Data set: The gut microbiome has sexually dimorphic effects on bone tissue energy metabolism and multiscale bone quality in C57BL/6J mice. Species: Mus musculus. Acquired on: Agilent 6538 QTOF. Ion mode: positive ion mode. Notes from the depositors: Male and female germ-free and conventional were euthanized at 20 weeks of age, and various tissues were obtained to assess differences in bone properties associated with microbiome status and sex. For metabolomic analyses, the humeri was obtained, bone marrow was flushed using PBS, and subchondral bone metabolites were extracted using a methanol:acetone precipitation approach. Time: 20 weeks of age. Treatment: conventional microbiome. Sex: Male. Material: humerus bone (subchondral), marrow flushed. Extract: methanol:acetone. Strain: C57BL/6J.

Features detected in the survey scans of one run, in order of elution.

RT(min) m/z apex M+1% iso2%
2.02 112.072 7.6e3 - -
2.07 154.038 1.2e4 - -
2.07 281.979 1.0e4 - -
2.07 221.097 9.8e3 - -
2.07 415.973 7.8e3 - -
2.07 261.645 6.7e3 - -
2.09 477.971 8.1e3 - -
2.12 130.155 7.8e3 - -
2.12 261.555 7.8e3 - -
2.12 797.515 7.5e3 - -
2.12 166.128 6.6e3 - -
2.12 139.100 6.5e3 - -
2.18 229.064 6.2e3 - -
2.21 303.959 1.2e4 - -
2.21 388.935 9.1e3 - -
2.21 108.077 8.2e3 - -
2.23 118.120 1.1e4 - -
2.23 523.262 8.5e3 - -
2.23 885.577 6.3e3 - -
2.25 305.428 8.8e3 - -
2.27 991.604 8.8e3 - -
2.27 329.232 7.4e3 - -
2.30 105.107 1.1e4 - -
2.30 185.958 7.4e3 - -
2.30 841.536 6.8e3 - -
2.30 307.059 6.1e3 - -
2.32 194.073 1.1e4 - -
2.32 371.943 1.1e4 - -
2.32 286.971 8.2e3 - -
2.32 529.294 6.8e3 - -
2.32 156.135 6.3e3 - -
2.34 152.102 9.6e3 - -
2.39 287.961 8.5e3 - -
2.41 260.925 8.4e3 - -
2.43 120.097 1.3e4 - -
2.43 464.885 5.7e3 - -
2.46 475.799 1.0e4 90 -
2.46 349.534 1.0e4 - -
2.48 275.107 7.2e3 - -
2.50 349.495 1.1e4 - -
2.50 349.514 1.1e4 - -
2.50 486.264 1.0e4 - -
2.50 551.305 6.6e3 - -
2.52 389.175 1.2e4 - -
2.52 454.276 8.3e3 - -
2.52 434.250 6.5e3 - -
2.55 200.970 1.1e4 - -
2.57 302.965 6.8e3 - -
2.59 212.140 1.3e4 - -
2.61 519.823 1.0e4 - -
2.61 461.188 7.4e3 - -
2.61 298.340 7.2e3 - -
2.64 476.292 1.0e4 - -
2.66 993.565 1.1e4 - -
2.68 332.325 9.1e3 - -
2.71 393.647 1.2e4 - -
2.73 893.163 1.2e4 - -
2.75 556.044 1.1e4 - -
2.75 304.292 9.3e3 - -
2.77 551.322 1.1e4 - -
2.77 376.039 1.0e4 - -
2.77 934.178 9.8e3 - -
2.84 120.032 1.2e4 - -
2.89 519.823 1.2e4 - -
2.89 1021.617 1.1e4 - -
2.91 437.743 1.2e4 - -
2.91 438.376 9.3e3 - -
2.93 182.009 9.1e3 - -
2.96 459.211 1.3e4 - -
2.98 539.052 1.3e4 - -
3.00 312.322 9.9e3 - -
3.05 627.308 9.2e3 - -
3.07 478.313 8.0e3 - -
3.09 459.270 1.3e4 - -
3.09 218.962 1.1e4 - -
3.09 217.097 9.4e3 - -
3.09 559.312 9.0e3 - -
3.11 152.115 1.2e4 - -
3.11 551.322 1.2e4 - -
3.11 560.292 8.2e3 - -
3.14 166.128 8.9e3 - -
3.14 497.688 5.4e3 - -
3.16 139.100 8.3e3 - -
3.16 497.564 7.0e3 - -
3.18 565.217 8.7e3 - -
3.18 217.103 8.0e3 - -
3.23 464.990 9.5e3 - -
3.23 517.004 7.0e3 - -
3.23 305.154 6.0e3 - -
3.25 315.156 1.0e4 - -
3.25 234.976 1.0e4 - -
3.25 139.104 7.3e3 - -
3.25 584.991 5.9e3 - -
3.27 212.140 1.1e4 - -
3.27 226.152 9.4e3 - -
3.30 573.332 7.9e3 - -
3.30 581.321 6.8e3 - -
3.32 131.959 7.6e3 - -
3.32 652.983 5.8e3 - -
3.34 158.959 1.1e4 - -
3.34 270.975 9.2e3 - -
3.34 164.139 7.6e3 - -
3.34 547.263 7.3e3 - -
3.34 525.955 7.2e3 - -
3.34 170.114 5.6e3 - -
3.36 588.343 1.2e4 - -
3.39 152.055 1.1e4 - -
3.41 176.141 4.7e3 - -
3.43 208.886 8.0e3 - -
3.43 232.891 5.7e3 - -
3.45 224.862 4.6e3 - -
3.48 467.182 9.9e3 - -
3.48 404.681 4.6e3 - -
3.48 648.538 3.6e3 - -
3.48 780.430 3.0e3 - -
3.50 132.099 8.5e3 - -
3.50 137.110 6.5e3 - -
3.50 446.665 4.0e3 - -
3.50 782.422 3.4e3 - -
3.50 606.551 3.4e3 - -
3.52 121.086 7.1e3 - -
3.52 290.760 5.1e3 - -
3.52 322.046 4.5e3 - -
3.52 117.101 4.3e3 - -
3.52 107.070 4.1e3 - -
3.52 722.467 4.0e3 - -
3.52 180.133 3.7e3 - -
3.52 764.452 3.2e3 - -
3.52 724.469 2.7e3 - -
3.55 284.179 1.1e4 - -
3.55 116.102 8.7e3 - -
3.55 288.765 8.2e3 - -
3.55 122.141 7.3e3 - -
3.55 175.150 6.4e3 - -
3.55 846.325 5.1e3 - -
3.55 830.355 4.6e3 - -
3.55 680.488 4.0e3 - -
3.55 122.160 3.6e3 - -
3.55 844.326 3.4e3 - -
3.55 740.441 3.2e3 - -
3.55 682.485 3.1e3 - -
3.55 858.348 2.9e3 - -
3.55 842.377 2.9e3 - -
3.57 420.654 7.2e3 - -
3.57 286.765 5.8e3 - -
3.57 422.653 4.5e3 - -
3.57 848.326 4.1e3 - -
3.57 856.357 3.7e3 - -
3.57 888.304 3.4e3 - -
3.57 754.418 2.8e3 - -
3.59 146.115 8.2e3 - -
3.59 306.736 7.3e3 - -
3.59 170.850 4.3e3 - -
3.59 712.434 4.0e3 - -
3.59 862.300 3.9e3 - -
3.59 696.457 3.8e3 - -
3.59 864.297 3.8e3 - -
3.59 756.416 3.5e3 - -
3.59 622.527 3.4e3 - -
3.59 872.332 3.3e3 - -
3.59 730.406 3.0e3 - -
3.61 302.741 9.8e3 - -
3.61 256.807 8.4e3 - -
3.61 246.780 7.9e3 - -
3.61 318.716 7.2e3 - -
3.61 322.708 7.0e3 - -
3.61 244.785 6.1e3 - -
3.61 438.624 6.0e3 - -
3.61 878.278 4.6e3 - -
3.61 880.273 3.5e3 - -
3.64 254.810 8.2e3 - -
3.64 452.602 5.0e3 - -
3.64 446.658 3.8e3 - -
3.64 670.455 3.4e3 - -
3.64 714.432 3.2e3 - -
3.64 638.498 3.1e3 - -
3.66 436.623 4.9e3 - -
3.68 627.265 9.3e3 - -
3.68 643.235 8.6e3 - -
3.68 645.239 4.4e3 - -
3.70 244.779 5.2e3 - -
3.73 242.077 8.1e3 - -
3.73 650.426 6.4e3 - -
3.73 226.100 4.0e3 - -
3.77 188.031 5.2e3 - -
3.77 245.176 5.2e3 - -
3.77 104.847 5.2e3 - -
3.77 152.055 5.0e3 - -
3.77 105.275 3.8e3 - -
3.77 285.988 3.5e3 - -
3.77 105.304 3.4e3 - -
3.79 104.666 9.6e3 - -
3.79 105.179 7.5e3 - -
3.79 104.876 5.0e3 - -
3.79 270.014 4.9e3 - -
3.79 104.954 4.3e3 - -
3.79 238.836 3.0e3 - -
3.82 104.758 6.6e3 - -
3.84 1169.663 5.3e3 - -
3.86 596.826 6.4e3 - -
